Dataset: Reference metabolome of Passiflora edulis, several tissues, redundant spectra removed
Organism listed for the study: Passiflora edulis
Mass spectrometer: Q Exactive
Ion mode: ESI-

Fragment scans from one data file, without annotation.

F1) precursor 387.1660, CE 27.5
175.024;999 115.003;584 87.007;177 71.013;144 157.014;110 269.139;103 59.012;95 287.150;85
327.145;81 307.154;77 241.144;70 139.003;53 176.027;42 261.149;42 111.008;38 225.149;29
99.007;26 387.165;26 83.013;23 71.071;22 72.992;21 85.028;21

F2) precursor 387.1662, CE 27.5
175.024;999 115.003;624 87.008;193 71.013;132 307.155;92 157.014;89 269.139;89 59.012;78
327.144;78 241.144;77 287.149;73 261.150;64 139.003;63 111.008;42 225.149;35 211.133;32
176.027;30 237.150;27 99.007;26 83.012;25 223.134;25 253.145;25 247.134;21 351.144;20

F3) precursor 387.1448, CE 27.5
177.055;999 203.071;896 221.081;867 191.071;316 387.145;306 178.063;296 369.134;259 206.058;236
153.055;235 160.052;235 224.069;219 159.044;212 210.053;141 138.031;135 188.047;133 187.039;119
357.133;112 192.078;108 148.052;104 180.042;89 59.012;85 162.032;83 149.060;81 174.031;74
339.087;74 192.042;68 176.047;67 222.085;64 165.018;62 123.008;61 204.074;60 175.075;57
161.059;53 85.028;51 195.065;48 354.109;47

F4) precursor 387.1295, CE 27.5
59.012;999 108.020;64 85.028;51 123.044;51 129.018;32

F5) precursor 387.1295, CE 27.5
123.044;999 59.013;276 163.112;133 71.012;90 89.023;82 101.023;43 79.054;39 124.047;35
113.023;32 85.029;28 81.033;25 327.107;22 139.039;20

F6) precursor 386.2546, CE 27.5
253.217;999 223.206;816 314.270;722 282.244;488 386.254;261 73.028;237 88.039;200 100.039;190
72.008;170 221.191;150 59.012;125 71.013;122 225.222;110 254.221;106 315.274;106 86.024;100
224.209;95 69.995;91 264.233;81 342.265;71 235.207;69 70.029;62 251.202;60 283.247;58
72.044;48 306.244;45 265.216;43 58.005;41 223.184;41 83.049;28 61.987;27 296.258;25
371.200;23 181.946;22 124.068;21 197.192;21

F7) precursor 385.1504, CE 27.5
174.016;999 142.998;334 211.133;269 267.123;240 223.134;237 173.008;201 112.987;194 367.140;168
385.148;145 72.992;125 307.119;101 99.008;100 71.012;95 175.023;89 59.012;88 263.129;87
115.003;74 325.128;69 205.123;67 85.028;60 235.133;54 157.014;51 111.008;50 281.140;45
207.138;44 297.135;40 87.008;37 141.019;33 57.033;29 212.137;29 220.875;29 279.124;28
350.824;28 83.049;27 201.038;27 368.143;27

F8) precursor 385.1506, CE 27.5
179.107;999 223.097;281 385.150;189 135.117;132 179.055;102 59.013;80 180.110;76 87.008;47
161.045;40 161.096;28 73.028;26

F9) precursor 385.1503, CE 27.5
179.107;999 385.150;489 223.097;384 135.117;139 179.056;71 180.110;61 59.013;50 85.028;49
71.012;41 161.096;40 87.007;37 161.045;37 89.023;28 73.028;27 101.023;22 224.100;21

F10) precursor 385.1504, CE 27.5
179.107;999 223.097;187 135.117;183 59.012;137 180.110;57 385.151;41 179.055;34 87.007;33
161.096;26 85.028;22 161.045;20

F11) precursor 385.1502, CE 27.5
179.107;999 223.097;454 385.150;380 135.117;176 180.110;77 179.056;57 161.096;33 224.100;33
87.007;32 161.045;27 73.028;21

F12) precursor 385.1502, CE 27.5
174.016;999 142.998;349 211.133;314 367.139;246 223.133;226 267.123;223 112.987;195 307.118;167
173.008;158 99.008;154 72.992;116 59.012;77 71.012;73 263.129;72 175.022;67 385.150;66
115.002;65 83.012;54 205.122;49 325.128;44 349.128;44 61.987;43 195.138;43 156.005;41
57.033;40 111.008;37 207.138;35 293.139;34 279.124;32 249.113;31 224.137;26 237.111;26
368.143;26 117.018;25 281.139;25 108.020;24

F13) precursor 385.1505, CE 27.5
174.016;999 142.998;340 367.139;310 211.134;258 112.987;245 267.124;222 223.133;213 173.008;163
72.992;151 99.007;136 59.012;135 223.097;133 307.119;132 71.012;130 263.130;87 175.023;79
115.003;66 83.012;48 111.008;45 385.147;45 61.987;44 205.122;42 325.128;41 368.143;39
57.033;38 279.124;36 235.135;35 179.107;34 237.149;34 83.049;33 156.005;33 139.039;32
195.138;32 87.008;31 219.139;28 85.028;27

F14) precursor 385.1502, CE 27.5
183.138;999 385.150;727 227.128;650 115.003;541 157.013;409 87.007;368 165.128;282 175.024;235
343.212;202 59.012;196 139.003;173 85.028;134 113.023;96 111.008;82 83.013;73 71.012;70
367.139;69 184.142;53 129.018;47 209.118;41 228.131;41 57.033;36 325.202;33 97.065;28
72.992;24 197.154;23

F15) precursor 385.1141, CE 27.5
223.061;999 149.023;369 208.037;304 164.047;264 193.013;170 179.071;109 121.028;66 224.064;62
152.011;60 163.040;47 169.050;31 165.018;28 209.041;24 135.044;22

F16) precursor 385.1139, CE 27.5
223.061;999 149.023;840 164.047;733 179.071;249 85.028;235 208.037;232 121.028;122 209.029;101
193.013;86 224.064;70 191.019;49 152.010;45 165.050;41 150.027;34 59.013;29 163.039;28
57.033;27 71.012;26 135.044;22 147.029;22

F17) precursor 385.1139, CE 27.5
385.114;999 174.016;849 85.028;237 325.092;130 175.023;107 115.002;101 59.012;96 71.012;93
295.082;90 87.007;73 83.013;48 223.045;48 75.007;43 343.419;39 267.088;36 73.028;33
57.033;28

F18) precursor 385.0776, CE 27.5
85.028;999 209.029;326 191.019;250 223.042;202 223.065;167 164.047;163 149.023;159 57.033;142
111.008;105 129.018;105 71.013;91 59.013;87 205.034;82 208.037;82 147.029;80 179.070;56
83.013;49 101.023;45 184.026;45 72.992;33 89.023;33 193.013;28 103.003;26 87.007;24
134.036;23 174.016;21 244.047;21 86.032;20

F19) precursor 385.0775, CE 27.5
85.028;999 191.019;244 57.033;137 147.029;87 209.030;85 59.012;73 129.018;63 134.036;51
71.012;34 193.050;34 84.020;25 55.018;22 83.013;21

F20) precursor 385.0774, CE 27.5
85.028;999 57.033;166 191.019;155 223.045;142 209.030;115 59.012;102 111.008;92 129.019;89
71.012;80 205.034;65 147.029;58 134.036;55 174.016;51 113.005;46 87.008;35 72.992;33
55.017;29 70.011;29 83.012;29 193.050;27 84.020;25 70.007;22 75.007;20

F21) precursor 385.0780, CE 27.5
85.028;999 223.061;906 164.047;773 149.024;767 223.044;404 209.030;350 208.037;266 179.071;262
191.019;195 174.016;181 111.008;176 129.018;165 205.035;154 59.013;145 57.033;128 121.028;118
71.013;106 193.013;97 101.023;73 152.010;56 83.013;55 147.029;52 72.992;45 134.036;44
163.039;41 224.064;41 165.051;39 75.007;38 87.007;36 133.013;35 135.045;34 89.023;31
325.091;30 84.020;28 115.003;28 150.027;27

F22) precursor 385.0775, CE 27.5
85.028;999 191.019;298 209.030;158 223.045;144 57.033;113 129.018;98 59.012;81 147.029;73
111.008;64 71.013;56 205.034;43 83.012;29 164.047;29 134.037;26 86.032;25 101.023;24
174.015;24 207.968;24 262.231;24 127.860;21

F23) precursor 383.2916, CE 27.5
383.291;999 127.050;477 145.061;441 321.291;274 254.249;252 128.034;112 101.071;74 109.039;68
365.280;64 59.013;43 84.044;38 339.303;36 83.060;34 255.253;31 71.012;29 89.023;29
298.238;29 237.222;27 322.294;26 125.034;18 82.028;17 323.099;17 74.023;16 101.023;15
280.264;13 113.023;12 341.110;12 58.028;11

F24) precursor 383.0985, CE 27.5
59.013;999 137.023;117 93.033;41 281.067;30

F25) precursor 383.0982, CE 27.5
59.012;999 154.998;217 137.023;99 93.033;50 55.018;45 281.067;35 152.995;20

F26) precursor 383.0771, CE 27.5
121.028;999 383.077;302 313.072;229 339.087;200 311.092;182 295.061;127 59.013;90 191.034;88
225.056;81 71.012;53 181.065;45 122.032;39 251.072;36 101.023;30 113.023;30 61.987;29
149.024;29 89.023;28 323.098;26 341.108;23 312.094;22 314.075;22 87.007;20

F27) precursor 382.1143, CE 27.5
158.060;999 382.114;492 202.050;412 132.044;262 75.007;178 87.007;156 59.012;117 249.061;105
130.065;90 71.013;85 237.061;81 220.061;80 115.054;59 159.064;54 101.023;52 174.055;51
89.023;49 116.049;33 85.028;32 72.992;29 113.023;25 119.034;25 203.054;24

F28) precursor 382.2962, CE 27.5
59.013;999 71.024;25 71.028;24

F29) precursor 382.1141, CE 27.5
59.012;999 230.067;225 147.044;193 71.012;186 161.044;175 68.013;132 110.023;122 113.023;117
85.028;97 276.089;87 203.056;83 73.028;65 78.958;56 374.962;54 357.248;53 301.335;50
135.044;46

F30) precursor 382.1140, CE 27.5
59.012;999 147.044;256 85.028;96 87.007;91 71.013;75 276.087;60 135.044;54 205.036;52
101.024;47 161.044;38 78.958;37 57.033;36 159.028;35 190.181;33 152.013;31

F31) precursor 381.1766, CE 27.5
59.012;999 71.012;22

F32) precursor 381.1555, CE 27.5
381.155;999 293.176;583 59.013;374 337.165;223 73.028;205 58.005;204 275.166;130 257.154;105
239.144;94 273.150;93 71.013;68 201.128;58 319.155;51 197.133;45 294.179;42 233.155;28
99.044;27 215.143;23 338.169;23 57.033;20 85.028;19 141.083;18 143.046;18 225.930;18
87.044;17 227.144;17 372.703;17 87.915;15

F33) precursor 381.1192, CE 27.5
179.107;999 175.024;958 115.003;651 87.008;424 157.013;286 381.118;205 85.028;193 135.117;179
59.013;155 71.012;133 223.098;116 83.012;69 337.128;65 180.110;58 161.096;43 129.018;42
121.028;40 113.023;38 72.992;35 176.027;34 57.033;31 139.003;29 177.055;29 111.008;23
73.028;22 133.101;21 175.112;21 67.017;20 96.959;20

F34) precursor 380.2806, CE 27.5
74.023;999 336.254;584 380.281;271 318.244;205 337.258;85 290.249;60 292.265;58 163.112;46
205.123;45 118.050;44 72.044;32 152.995;29 299.258;27

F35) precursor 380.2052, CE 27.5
61.987;999 380.204;53 152.995;25

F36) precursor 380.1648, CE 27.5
353.154;999 221.129;648 111.080;623 125.071;536 203.118;284 155.089;222 380.165;214 116.016;211
74.023;199 319.165;167 275.176;161 123.055;144 309.164;136 143.045;118 111.055;111 354.158;111
247.108;99 151.050;97 100.003;71 99.055;63 218.154;61 58.995;57 109.039;55 123.080;52
136.076;45 146.096;45 164.107;43 97.039;42 295.148;41 59.012;38 88.039;38 192.139;38
222.132;38 291.197;37 101.042;35 171.102;35

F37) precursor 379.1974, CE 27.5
379.197;999 59.013;360 217.144;273 71.013;183 89.023;148 101.023;129 171.138;112 85.028;64
113.023;61 119.034;52 85.065;40 199.133;29 57.033;26 218.147;21 83.013;20 58.005;18
72.992;18 73.028;17 87.007;16 99.080;16 141.128;15 95.013;14 201.149;13 259.155;13
55.017;10 60.016;10

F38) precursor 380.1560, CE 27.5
380.156;999 146.081;600 71.013;320 59.013;205 89.023;106 101.023;98 71.049;85 308.135;62
88.039;59 113.023;48 128.070;32 85.028;31 99.008;22 119.034;22 99.044;20 116.071;20
147.086;18 362.145;18 73.028;17 195.200;15 228.891;15 122.903;14

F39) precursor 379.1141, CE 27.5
173.035;999 175.050;736 59.012;730 174.043;692 190.050;288 87.007;148 85.028;145 148.039;136
71.012;134 232.061;126 174.056;110 161.044;94 101.023;88 110.024;83 113.023;80 147.043;75
186.040;74 83.013;70 104.034;69 178.050;68 73.028;65 99.007;64 120.045;64 229.171;63
67.013;53 67.017;52

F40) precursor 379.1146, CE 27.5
173.035;999 59.013;723 175.051;682 174.043;561 190.050;266 148.039;183 87.007;143 232.062;142
147.044;99 174.056;99 71.013;97 85.028;95 219.970;89 217.062;87 107.028;82 137.108;74
